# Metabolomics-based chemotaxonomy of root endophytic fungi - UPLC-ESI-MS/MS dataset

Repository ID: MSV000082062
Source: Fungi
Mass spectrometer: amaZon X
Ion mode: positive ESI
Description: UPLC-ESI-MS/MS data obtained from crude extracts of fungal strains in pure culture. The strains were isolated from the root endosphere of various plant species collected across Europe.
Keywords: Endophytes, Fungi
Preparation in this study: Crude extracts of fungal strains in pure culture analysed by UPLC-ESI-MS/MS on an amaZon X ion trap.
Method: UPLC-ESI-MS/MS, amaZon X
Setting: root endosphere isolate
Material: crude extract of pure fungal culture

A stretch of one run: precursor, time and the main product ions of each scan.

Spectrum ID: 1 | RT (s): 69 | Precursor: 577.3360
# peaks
add_peak(279.928, 518)
add_peak(315.960, 265)
add_peak(318.865, 359)
add_peak(320.084, 494)
add_peak(335.014, 999)
add_peak(356.803, 728)
add_peak(381.065, 335)
add_peak(381.898, 342)
add_peak(393.804, 421)
add_peak(406.428, 310)
add_peak(453.927, 318)
add_peak(482.991, 247)
add_peak(502.022, 513)
add_peak(503.147, 336)
add_peak(513.896, 341)
add_peak(517.053, 255)
add_peak(520.366, 650)
add_peak(532.710, 414)
add_peak(536.709, 290)
add_peak(537.055, 569)
add_peak(538.928, 567)
add_peak(539.920, 315)
add_peak(547.022, 361)
add_peak(556.804, 476)
add_peak(558.895, 319)
add_peak(559.256, 691)
add_peak(569.490, 615)
add_peak(574.778, 484)
END

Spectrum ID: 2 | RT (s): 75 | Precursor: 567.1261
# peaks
add_peak(272.975, 57)
add_peak(292.792, 39)
add_peak(311.680, 85)
add_peak(313.101, 413)
add_peak(315.209, 45)
add_peak(328.178, 57)
add_peak(329.937, 43)
add_peak(332.834, 56)
add_peak(336.209, 44)
add_peak(366.960, 47)
add_peak(368.897, 58)
add_peak(370.772, 58)
add_peak(384.888, 82)
add_peak(385.082, 41)
add_peak(386.773, 46)
add_peak(430.774, 65)
add_peak(434.852, 85)
add_peak(491.006, 112)
add_peak(491.678, 52)
add_peak(492.023, 185)
add_peak(493.073, 383)
add_peak(494.101, 314)
add_peak(527.871, 41)
add_peak(547.171, 186)
add_peak(547.664, 181)
add_peak(548.125, 999)
add_peak(548.994, 501)
add_peak(550.108, 216)
END

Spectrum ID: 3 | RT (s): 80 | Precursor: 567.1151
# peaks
add_peak(313.102, 331)
add_peak(313.903, 33)
add_peak(315.709, 49)
add_peak(328.896, 33)
add_peak(366.678, 84)
add_peak(369.803, 35)
add_peak(373.175, 70)
add_peak(382.928, 50)
add_peak(384.901, 42)
add_peak(422.835, 50)
add_peak(455.022, 83)
add_peak(469.118, 55)
add_peak(471.960, 47)
add_peak(472.991, 49)
add_peak(490.949, 49)
add_peak(492.010, 208)
add_peak(493.092, 208)
add_peak(494.038, 146)
add_peak(515.709, 36)
add_peak(519.053, 54)
add_peak(532.205, 90)
add_peak(546.957, 159)
add_peak(548.058, 999)
add_peak(549.067, 552)
add_peak(550.069, 258)
add_peak(550.647, 82)
add_peak(555.084, 40)
END

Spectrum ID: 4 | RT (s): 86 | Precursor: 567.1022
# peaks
add_peak(196.959, 47)
add_peak(238.022, 77)
add_peak(246.803, 46)
add_peak(308.679, 143)
add_peak(313.048, 110)
add_peak(314.194, 117)
add_peak(326.084, 71)
add_peak(328.928, 51)
add_peak(335.961, 45)
add_peak(337.051, 101)
add_peak(356.772, 53)
add_peak(382.834, 69)
add_peak(431.022, 124)
add_peak(475.115, 66)
add_peak(480.209, 46)
add_peak(491.117, 50)
add_peak(491.988, 396)
add_peak(492.975, 262)
add_peak(493.980, 53)
add_peak(502.897, 93)
add_peak(504.740, 43)
add_peak(517.429, 45)
add_peak(524.522, 55)
add_peak(533.240, 53)
add_peak(547.110, 185)
add_peak(548.093, 999)
add_peak(549.026, 387)
add_peak(549.993, 72)
END

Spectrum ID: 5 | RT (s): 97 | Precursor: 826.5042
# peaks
add_peak(448.672, 184)
add_peak(449.728, 38)
add_peak(466.715, 41)
add_peak(467.723, 92)
add_peak(468.741, 52)
add_peak(497.840, 43)
add_peak(498.433, 48)
add_peak(517.739, 38)
add_peak(583.810, 62)
add_peak(601.803, 74)
add_peak(602.859, 116)
add_peak(607.810, 36)
add_peak(609.788, 139)
add_peak(610.817, 52)
add_peak(625.869, 51)
add_peak(626.779, 39)
add_peak(627.807, 358)
add_peak(628.817, 121)
add_peak(643.868, 125)
add_peak(644.554, 34)
add_peak(644.863, 206)
add_peak(645.464, 45)
add_peak(645.826, 723)
add_peak(646.369, 67)
add_peak(646.825, 999)
add_peak(647.825, 43)
add_peak(748.596, 39)
add_peak(749.629, 46)
END

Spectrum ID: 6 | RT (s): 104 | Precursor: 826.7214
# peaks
add_peak(448.712, 279)
add_peak(449.705, 69)
add_peak(464.717, 42)
add_peak(467.727, 153)
add_peak(468.736, 58)
add_peak(497.917, 33)
add_peak(498.296, 31)
add_peak(583.816, 157)
add_peak(600.865, 39)
add_peak(601.920, 88)
add_peak(602.883, 89)
add_peak(609.804, 149)
add_peak(610.843, 49)
add_peak(625.831, 54)
add_peak(626.801, 33)
add_peak(627.821, 407)
add_peak(628.831, 161)
add_peak(629.847, 32)
add_peak(643.796, 103)
add_peak(644.868, 322)
add_peak(645.831, 909)
add_peak(646.301, 56)
add_peak(646.848, 999)
add_peak(667.709, 31)
add_peak(749.150, 34)
add_peak(749.446, 52)
add_peak(749.850, 53)
END

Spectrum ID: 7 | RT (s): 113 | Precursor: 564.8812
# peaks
add_peak(306.054, 125)
add_peak(307.882, 215)
add_peak(309.888, 133)
add_peak(313.020, 315)
add_peak(313.269, 318)
add_peak(322.803, 96)
add_peak(325.815, 241)
add_peak(327.122, 120)
add_peak(356.804, 122)
add_peak(383.063, 184)
add_peak(384.652, 129)
add_peak(388.272, 96)
add_peak(388.897, 154)
add_peak(390.118, 90)
add_peak(423.720, 141)
add_peak(432.764, 147)
add_peak(433.843, 113)
add_peak(435.928, 98)
add_peak(439.897, 133)
add_peak(441.740, 91)
add_peak(490.036, 154)
add_peak(509.022, 231)
add_peak(516.272, 102)
add_peak(544.938, 215)
add_peak(545.111, 108)
add_peak(546.116, 999)
add_peak(547.054, 959)
add_peak(548.047, 111)
END

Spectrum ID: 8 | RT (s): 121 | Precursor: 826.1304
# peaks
add_peak(412.960, 464)
add_peak(516.897, 666)
add_peak(532.678, 407)
add_peak(545.710, 543)
add_peak(567.172, 679)
add_peak(612.886, 834)
add_peak(643.928, 542)
add_peak(645.930, 733)
add_peak(646.740, 663)
add_peak(647.809, 428)
add_peak(648.050, 681)
add_peak(659.959, 504)
add_peak(692.133, 999)
add_peak(693.911, 414)
add_peak(696.881, 828)
add_peak(711.524, 376)
add_peak(751.209, 649)
add_peak(765.616, 388)
add_peak(780.056, 393)
add_peak(783.459, 368)
add_peak(786.898, 622)
add_peak(793.709, 681)
add_peak(797.585, 493)
add_peak(802.897, 526)
add_peak(805.147, 739)
add_peak(806.835, 545)
add_peak(807.182, 534)
add_peak(808.648, 873)
END

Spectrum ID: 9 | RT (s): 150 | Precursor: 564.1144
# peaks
add_peak(279.865, 43)
add_peak(310.678, 51)
add_peak(313.049, 317)
add_peak(314.128, 61)
add_peak(324.899, 54)
add_peak(352.740, 43)
add_peak(364.817, 52)
add_peak(366.826, 262)
add_peak(383.706, 84)
add_peak(384.869, 480)
add_peak(402.678, 52)
add_peak(407.991, 48)
add_peak(422.085, 54)
add_peak(431.122, 42)
add_peak(441.806, 53)
add_peak(471.897, 52)
add_peak(475.994, 51)
add_peak(489.055, 75)
add_peak(491.049, 238)
add_peak(526.952, 76)
add_peak(528.922, 80)
add_peak(532.026, 82)
add_peak(543.906, 50)
add_peak(544.301, 44)
add_peak(544.949, 243)
add_peak(545.608, 42)
add_peak(546.067, 999)
add_peak(547.047, 375)
END

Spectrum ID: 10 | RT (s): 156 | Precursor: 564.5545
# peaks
add_peak(308.184, 145)
add_peak(312.933, 81)
add_peak(313.147, 125)
add_peak(313.912, 133)
add_peak(319.928, 82)
add_peak(336.950, 124)
add_peak(345.928, 154)
add_peak(350.772, 109)
add_peak(354.898, 93)
add_peak(366.700, 76)
add_peak(384.953, 147)
add_peak(405.834, 118)
add_peak(435.928, 84)
add_peak(446.210, 77)
add_peak(452.394, 124)
add_peak(480.053, 136)
add_peak(485.990, 65)
add_peak(491.076, 178)
add_peak(518.116, 66)
add_peak(521.116, 62)
add_peak(543.960, 93)
add_peak(544.899, 101)
add_peak(545.139, 104)
add_peak(545.539, 122)
add_peak(546.098, 999)
add_peak(546.481, 81)
add_peak(547.008, 294)
add_peak(547.195, 102)
END

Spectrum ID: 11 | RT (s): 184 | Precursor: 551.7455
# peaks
add_peak(237.834, 94)
add_peak(311.880, 153)
add_peak(339.875, 150)
add_peak(341.017, 111)
add_peak(341.857, 277)
add_peak(342.417, 94)
add_peak(356.854, 182)
add_peak(357.853, 266)
add_peak(359.002, 93)
add_peak(360.020, 95)
add_peak(367.991, 139)
add_peak(385.754, 304)
add_peak(387.821, 783)
add_peak(404.087, 151)
add_peak(406.215, 98)
add_peak(407.118, 131)
add_peak(424.496, 119)
add_peak(425.826, 91)
add_peak(429.922, 136)
add_peak(502.927, 120)
add_peak(504.112, 97)
add_peak(505.806, 221)
add_peak(506.088, 999)
add_peak(507.027, 267)
add_peak(507.377, 94)
add_peak(533.060, 184)
add_peak(533.970, 133)
add_peak(535.104, 96)
END

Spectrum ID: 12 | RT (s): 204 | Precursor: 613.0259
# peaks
add_peak(183.836, 937)
add_peak(291.241, 296)
add_peak(320.835, 344)
add_peak(339.053, 300)
add_peak(340.834, 457)
add_peak(413.803, 355)
add_peak(428.115, 345)
add_peak(439.744, 406)
add_peak(441.820, 442)
add_peak(445.991, 422)
add_peak(453.710, 289)
add_peak(454.981, 642)
add_peak(471.147, 337)
add_peak(483.116, 441)
add_peak(499.866, 299)
add_peak(537.022, 297)
add_peak(539.360, 372)
add_peak(541.240, 320)
add_peak(549.992, 305)
add_peak(550.869, 267)
add_peak(564.828, 472)
add_peak(568.178, 559)
add_peak(578.304, 322)
add_peak(579.029, 278)
add_peak(592.953, 847)
add_peak(593.808, 391)
add_peak(594.201, 999)
add_peak(596.080, 542)
END
